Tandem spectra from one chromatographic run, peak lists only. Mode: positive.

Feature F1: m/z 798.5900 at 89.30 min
(167.0339 37) / (175.1327 35) /
(227.1995 6) / (233.1742 18) /
(291.2162 5) / (389.2498 8) /
(447.2921 11) / (505.3355 12) /
(563.3757 15) / (564.3778 5) /
(621.4171 17) / (679.4584 14) /
(680.4630 6) / (737.5015 17) /
(738.5102 6) / (795.5432 28) /
(796.5468 100)

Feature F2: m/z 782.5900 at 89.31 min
(175.1328 100) / (176.1359 12) /
(233.1741 48) / (291.2155 11) /
(313.1968 17) / (331.2074 17) /
(371.2382 12) / (389.2496 54) /
(393.2974 64) / (394.3003 16) /
(413.2655 30) / (447.2922 65) /
(448.2971 16) / (505.3346 64) /
(506.3358 17) / (561.3611 15) /
(563.3759 73) / (564.3775 21) /
(619.4025 15) / (621.4178 77) /
(622.4192 16) / (661.4518 11) /
(677.4479 10) / (679.4592 76) /
(680.4655 27) / (735.4832 11) /
(737.4991 61) / (738.5024 29)

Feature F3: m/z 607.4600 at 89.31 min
(133.0859 62) / (149.0232 11) /
(157.1222 51) / (158.1258 4) /
(159.1378 7) / (175.1329 100) /
(176.1360 9) / (177.1118 13) /
(217.1057 7) / (233.1744 37) /
(251.1846 7) / (265.9614 12) /
(285.0083 4) / (291.2169 4) /
(309.2271 4) / (331.2072 9) /
(367.2701 4) / (389.2491 26) /
(447.2914 36) / (503.3168 4) /
(505.3324 25) / (561.3622 4) /
(563.3757 26) / (605.3948 12)

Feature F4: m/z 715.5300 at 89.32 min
(149.0228 10) / (157.1222 46) /
(159.1378 11) / (173.1172 7) /
(175.1328 100) / (176.1362 12) /
(227.2004 35) / (233.1745 54) /
(234.1766 6) / (251.1851 8) /
(291.2158 12) / (309.2260 7) /
(349.2582 5) / (367.2692 5) /
(389.2502 16) / (425.3104 5) /
(447.2921 25) / (448.2952 5) /
(505.3338 21) / (506.3356 6) /
(561.3566 5) / (563.3766 24) /
(564.3826 6) / (619.4009 5) /
(621.4167 23) / (622.4204 5) /
(679.4588 20) / (680.4612 9)

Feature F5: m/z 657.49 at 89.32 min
(149.0231 5) / (157.1223 43) /
(158.1256 5) / (159.1379 11) /
(173.1169 6) / (175.1328 100) /
(176.1363 10) / (227.2007 6) /
(233.1747 42) / (234.1775 7) /
(251.1857 7) / (291.2162 9) /
(309.2267 7) / (313.1980 6) /
(331.2077 7) / (367.2682 6) /
(389.2502 19) / (425.3102 4) /
(447.2924 27) / (448.2969 4) /
(505.3345 20) / (506.3362 6) /
(563.3756 20) / (564.3792 6) /
(619.4034 5) / (621.4189 26) /
(622.4213 7)

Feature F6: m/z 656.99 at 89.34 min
(149.0234 7) / (157.1223 43) /
(159.1380 9) / (173.1174 5) /
(175.1329 100) / (176.1363 10) /
(215.1633 4) / (227.2003 8) /
(233.1746 45) / (234.1788 6) /
(251.1854 5) / (291.2166 9) /
(309.2266 8) / (331.2086 4) /
(367.2678 6) / (389.2504 12) /
(413.2653 5) / (425.3102 4) /
(447.2926 16) / (505.3345 18) /
(563.3761 17) / (621.4175 16) /
(622.4217 5)

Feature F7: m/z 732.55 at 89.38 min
(157.1223 33) / (159.1380 8) /
(173.1168 5) / (175.1328 100) /
(176.1366 9) / (184.0732 47) /
(215.1641 5) / (233.1744 46) /
(234.1776 5) / (251.1850 5) /
(291.2163 10) / (309.2272 5) /
(367.2679 7) / (389.2499 8) /
(447.2928 11) / (505.3352 8) /
(563.3777 10) / (621.4218 10) /
(679.4608 12) / (680.4723 5) /
(699.4770 5) / (729.9997 18) /
(730.5045 13)

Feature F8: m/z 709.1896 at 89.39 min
(149.0231 7) / (157.1223 40) /
(158.1260 4) / (159.1380 10) /
(165.0907 4) / (173.1173 6) /
(174.0714 4) / (175.1328 100) /
(176.1362 11) / (227.2003 22) /
(233.1743 50) / (234.1778 7) /
(251.1849 7) / (291.2160 10) /
(309.2270 5) / (349.2576 5) /
(367.2683 6) / (389.2489 5) /
(447.2921 8) / (472.3984 4) /
(505.3358 7) / (563.3752 7) /
(621.4166 8) / (679.4583 9) /
(706.8160 7) / (707.1542 5) /
(707.4900 26)

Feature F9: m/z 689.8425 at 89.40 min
(149.0231 8) / (157.1222 38) /
(159.1381 10) / (173.1174 6) /
(175.1328 100) / (176.1360 9) /
(227.2006 7) / (233.1744 47) /
(234.1782 6) / (291.2152 9) /
(301.1397 7) / (309.2270 5) /
(313.1985 5) / (331.2092 5) /
(367.2673 5) / (371.2400 5) /
(389.2504 14) / (413.2643 9) /
(447.2922 19) / (448.2966 5) /
(505.3340 19) / (506.3393 6) /
(563.3759 20) / (564.3793 5) /
(621.4163 19) / (622.4186 5) /
(679.4594 17) / (680.4656 8)

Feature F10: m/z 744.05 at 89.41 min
(157.1223 40) / (159.1380 9) /
(175.1328 100) / (176.1360 11) /
(184.0733 19) / (233.1745 45) /
(291.2163 11) / (299.0613 11) /
(313.1978 9) / (367.2672 7) /
(389.2501 19) / (409.2664 8) /
(413.2657 10) / (438.2858 8) /
(447.2922 29) / (467.3092 8) /
(496.3305 10) / (505.3344 30) /
(506.3404 7) / (525.3490 8) /
(563.3764 27) / (564.3779 7) /
(621.4188 29) / (622.4203 10) /
(679.4594 28) / (680.4645 12) /
(737.5018 33) / (738.5067 13)

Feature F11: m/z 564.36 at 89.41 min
(117.0912 16) / (133.0859 33) /
(144.1747 6) / (157.1222 5) /
(172.0942 61) / (173.0783 8) /
(173.0977 6) / (175.1328 11) /
(177.1120 7) / (233.1743 4) /
(389.8052 6) / (403.7849 8) /
(405.8228 7) / (407.8165 48) /
(408.8172 4) / (423.8323 15) /
(425.8270 100) / (426.8284 8) /
(441.8425 5) / (443.8379 33) /
(463.8042 4) / (479.8207 7) /
(481.8163 55) / (482.8175 5)

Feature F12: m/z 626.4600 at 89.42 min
(133.0859 5) / (149.0233 75) /
(150.0266 9) / (157.1222 48) /
(159.1377 9) / (167.0337 9) /
(173.1173 5) / (175.1327 100) /
(176.1363 9) / (227.2003 51) /
(233.1745 43) / (234.1780 7) /
(251.1854 6) / (291.2179 10) /
(309.2274 7) / (389.2506 18) /
(407.8150 12) / (420.8083 13) /
(425.8261 13) / (447.2922 19) /
(481.8172 18) / (482.8164 8) /
(483.8160 8) / (505.3347 19) /
(563.3754 19) / (564.3804 6) /
(621.4160 20) / (622.4213 6)

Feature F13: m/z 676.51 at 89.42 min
(149.0232 10) / (157.1222 41) /
(158.1258 4) / (159.1382 7) /
(173.1172 6) / (175.1328 100) /
(176.1361 11) / (233.1744 45) /
(234.1772 7) / (247.2048 7) /
(251.1848 6) / (291.2170 7) /
(309.2269 6) / (367.2676 5) /
(389.2508 10) / (447.2922 16) /
(505.3337 17) / (563.3761 17) /
(564.3770 5) / (621.4176 17) /
(622.4196 6)

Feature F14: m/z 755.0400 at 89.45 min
(157.1223 42) / (159.1377 11) /
(175.1329 100) / (176.1360 16) /
(227.2007 13) / (233.1745 59) /
(291.2158 12) / (313.1972 16) /
(331.2085 23) / (371.2418 13) /
(389.2506 56) / (429.2813 12) /
(445.2758 10) / (447.2920 71) /
(448.2940 19) / (487.3245 11) /
(505.3344 66) / (506.3371 15) /
(563.3762 76) / (564.3796 22) /
(621.4178 67) / (622.4212 23) /
(677.4477 11) / (679.4601 69) /
(680.4639 21) / (735.4882 9) /
(737.5021 54) / (738.5037 24)

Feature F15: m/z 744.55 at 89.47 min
(157.1223 41) / (175.1329 100) /
(176.1363 10) / (184.0734 38) /
(233.1745 50) / (291.2153 14) /
(299.0611 14) / (331.2090 10) /
(389.2505 27) / (409.2662 10) /
(409.7666 10) / (413.2665 13) /
(438.2874 13) / (447.2925 35) /
(448.2952 11) / (467.3075 12) /
(496.3289 15) / (505.3339 34) /
(525.3491 12) / (554.3672 10) /
(563.3767 36) / (564.3751 10) /
(621.4175 35) / (622.4224 13) /
(679.4609 34) / (680.4620 16) /
(737.5021 44) / (738.5046 25)

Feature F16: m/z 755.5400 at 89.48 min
(157.1223 30) / (175.1330 71) /
(233.1743 34) / (313.1982 19) /
(331.2087 35) / (371.2402 14) /
(389.2506 75) / (390.2528 21) /
(429.2820 14) / (447.2924 100) /
(448.2939 22) / (487.3246 13) /
(503.3203 13) / (505.3343 92) /
(506.3365 33) / (545.3647 12) /
(561.3599 13) / (563.3763 91) /
(564.3807 26) / (603.4095 15) /
(619.4012 18) / (621.4176 84) /
(622.4206 36) / (677.4423 18) /
(679.4595 73) / (680.4667 32) /
(737.5013 62) / (738.5043 26)

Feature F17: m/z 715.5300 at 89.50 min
(149.0231 10) / (157.1223 43) /
(159.1380 11) / (173.1173 5) /
(175.1329 100) / (176.1363 13) /
(215.1639 6) / (227.2007 26) /
(233.1746 46) / (234.1782 7) /
(251.1849 6) / (291.2159 11) /
(309.2272 5) / (313.1981 4) /
(331.2067 5) / (349.2593 5) /
(367.2681 8) / (389.2510 14) /
(413.2686 4) / (447.2921 18) /
(505.3328 19) / (561.3622 4) /
(563.3752 17) / (564.3782 5) /
(621.4196 18) / (622.4208 5) /
(679.4634 16) / (680.4597 9)

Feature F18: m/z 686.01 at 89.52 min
(149.0232 69) / (157.1224 48) /
(159.1380 12) / (175.1328 100) /
(176.1361 10) / (233.1744 42) /
(331.2079 9) / (359.0280 17) /
(361.0258 8) / (389.2500 28) /
(409.2664 14) / (438.2860 10) /
(446.3824 12) / (447.2935 34) /
(467.3074 11) / (467.8097 10) /
(496.3287 8) / (505.3350 36) /
(506.3351 9) / (525.3511 8) /
(563.3767 27) / (612.9136 8) /
(621.4167 33) / (622.4237 12) /
(679.4591 40) / (680.4637 15) /
(683.4333 14) / (684.4391 19)

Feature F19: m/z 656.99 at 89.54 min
(149.0230 8) / (157.1223 43) /
(158.1256 5) / (159.1378 12) /
(173.1176 5) / (175.1328 100) /
(176.1363 9) / (227.2000 8) /
(233.1746 42) / (234.1782 5) /
(251.1848 7) / (291.2158 10) /
(309.2267 9) / (367.2686 6) /
(389.2502 8) / (425.3107 4) /
(447.2919 10) / (505.3337 13) /
(563.3773 13) / (621.4182 15) /
(622.4234 5) / (655.3448 5)

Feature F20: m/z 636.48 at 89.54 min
(133.0861 7) / (149.0233 11) /
(157.1223 44) / (158.1258 4) /
(159.1381 9) / (173.1170 5) /
(175.1329 100) / (176.1361 11) /
(215.1629 5) / (233.1746 43) /
(234.1783 7) / (251.1851 7) /
(291.2136 8) / (309.2267 8) /
(367.2688 8) / (389.2512 10) /
(425.3099 5) / (447.2918 9) /
(505.3337 8) / (563.3759 7) /
(621.4191 8)

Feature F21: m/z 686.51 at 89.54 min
(149.0233 50) / (150.0267 6) /
(157.1223 46) / (159.1379 11) /
(173.1177 6) / (175.1328 100) /
(176.1362 11) / (233.1745 49) /
(234.1777 6) / (251.1850 6) /
(285.0098 6) / (291.2162 9) /
(309.2269 6) / (331.2086 6) /
(359.0276 12) / (360.0275 6) /
(367.2688 7) / (389.2500 18) /
(446.3843 8) / (447.2927 19) /
(505.3341 19) / (563.3764 20) /
(564.3821 6) / (621.4183 19) /
(622.4215 8) / (679.4594 23) /
(680.4650 8) / (684.4384 7)

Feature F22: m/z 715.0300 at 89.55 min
(149.0233 11) / (157.1222 43) /
(158.1256 5) / (159.1383 9) /
(173.1172 7) / (175.1328 100) /
(176.1364 11) / (227.2005 17) /
(233.1746 47) / (234.1783 6) /
(251.1855 7) / (291.2164 11) /
(309.2269 7) / (331.2079 5) /
(367.2682 6) / (389.2509 12) /
(425.3115 4) / (447.2924 13) /
(448.2941 5) / (505.3336 15) /
(563.3776 17) / (564.3817 5) /
(621.4182 16) / (622.4193 5) /
(679.4592 16) / (680.4579 5)

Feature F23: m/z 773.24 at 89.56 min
(175.1328 100) / (176.1361 9) /
(184.0735 8) / (233.1744 44) /
(251.1834 6) / (291.2169 14) /
(309.2278 8) / (331.2078 6) /
(383.2034 18) / (389.2540 6) /
(413.2655 22) / (447.2943 13) /
(505.3357 14) / (563.3745 13) /
(621.4176 13) / (679.4653 14) /
(737.5038 17) / (738.4988 5) /
(771.4866 31)

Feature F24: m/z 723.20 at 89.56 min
(157.1223 44) / (159.1381 9) /
(175.1328 100) / (176.1363 11) /
(233.1747 45) / (234.1782 6) /
(291.2115 9) / (309.2264 11) /
(313.1964 7) / (331.2081 6) /
(367.2676 9) / (389.2501 18) /
(409.2661 9) / (438.2897 7) /
(447.2928 25) / (448.2983 7) /
(467.3104 7) / (495.2635 14) /
(496.3314 6) / (505.3348 30) /
(506.3368 7) / (563.3759 23) /
(564.3789 8) / (621.4188 29) /
(622.4222 9) / (679.4590 30) /
(680.4659 10) / (721.4749 11)

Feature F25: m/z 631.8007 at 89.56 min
(133.0861 14) / (149.0233 33) /
(157.1223 42) / (159.1381 9) /
(165.0909 5) / (175.1328 100) /
(176.1360 10) / (227.1996 5) /
(228.2045 4) / (233.1744 39) /
(247.2051 12) / (291.2298 4) /
(301.1391 5) / (331.2067 4) /
(377.8058 17) / (378.8029 5) /
(389.2518 5) / (413.2660 28) /
(414.2682 5) / (422.8032 69) /
(423.8058 19) / (424.8053 5) /
(447.2932 16) / (467.8000 12) /
(485.8117 14) / (505.3318 13) /
(563.3746 11) / (621.4152 14)

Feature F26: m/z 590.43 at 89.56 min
(133.0859 41) / (149.0234 26) /
(157.1221 50) / (159.1377 9) /
(165.0912 12) / (172.0941 25) /
(174.0719 9) / (175.1328 100) /
(176.1361 6) / (203.0919 6) /
(233.1742 33) / (247.2054 18) /
(291.2332 19) / (301.1405 12) /
(304.1064 9) / (362.1494 11) /
(377.8038 15) / (413.2657 33) /
(414.2700 9) / (422.8034 52) /
(423.8051 22) / (424.8034 9) /
(447.2901 9) / (467.8051 8) /
(485.8118 9) / (505.3323 6) /
(563.3750 11) / (588.4458 10)

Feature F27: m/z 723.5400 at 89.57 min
(157.1223 42) / (159.1380 11) /
(175.1328 100) / (176.1359 10) /
(215.1639 5) / (233.1745 44) /
(234.1772 6) / (251.1852 7) /
(291.2163 5) / (309.2268 5) /
(313.1977 5) / (331.2101 9) /
(367.2680 7) / (389.2499 22) /
(409.2672 5) / (429.2806 6) /
(447.2912 23) / (487.3218 6) /
(495.2632 11) / (496.2682 6) /
(505.3340 26) / (563.3765 24) /
(564.3775 6) / (621.4179 26) /
(622.4207 6) / (679.4615 27) /
(680.4662 8) / (721.4742 12)

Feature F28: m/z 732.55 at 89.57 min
(157.1223 32) / (159.1378 9) /
(173.1172 5) / (175.1328 100) /
(176.1360 8) / (184.0733 58) /
(215.1630 5) / (233.1744 43) /
(234.1778 6) / (291.2156 8) /
(309.2271 6) / (349.2578 5) /
(447.2907 6) / (505.3325 9) /
(563.3771 9) / (621.4219 9) /
(679.4600 8) / (699.4742 7) /
(730.0009 15) / (730.5054 13)

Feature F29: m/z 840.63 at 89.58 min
(175.1328 89) / (227.2005 11) /
(233.1743 39) / (313.1982 20) /
(331.2072 18) / (389.2505 59) /
(429.2827 17) / (438.2856 13) /
(447.2917 77) / (448.2975 13) /
(467.3069 13) / (487.3212 11) /
(496.3327 19) / (505.3347 71) /
(506.3372 17) / (525.3513 16) /
(545.3665 12) / (563.3759 80) /
(564.3805 23) / (583.3917 11) /
(621.4177 75) / (622.4211 21) /
(679.4589 100) / (680.4645 28) /
(737.5019 91) / (738.5057 31) /
(795.5435 82) / (796.5415 30)

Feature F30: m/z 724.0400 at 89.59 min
(157.1223 43) / (159.1379 10) /
(175.1329 100) / (176.1363 11) /
(233.1746 49) / (234.1779 7) /
(251.1851 7) / (291.2133 10) /
(313.1980 12) / (331.2094 11) /
(367.2687 9) / (371.2395 8) /
(389.2509 40) / (447.2927 52) /
(448.2952 7) / (495.2661 20) /
(503.3178 8) / (505.3345 50) /
(506.3375 10) / (563.3770 46) /
(564.3777 10) / (603.4068 8) /
(619.4056 9) / (621.4188 41) /
(622.4208 10) / (661.4462 8) /
(679.4601 42) / (680.4631 13)

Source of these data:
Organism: Theonella swinhoei
Acquired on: Q Exactive
Strain: yellow chemotype
Material: whole sponge
Project: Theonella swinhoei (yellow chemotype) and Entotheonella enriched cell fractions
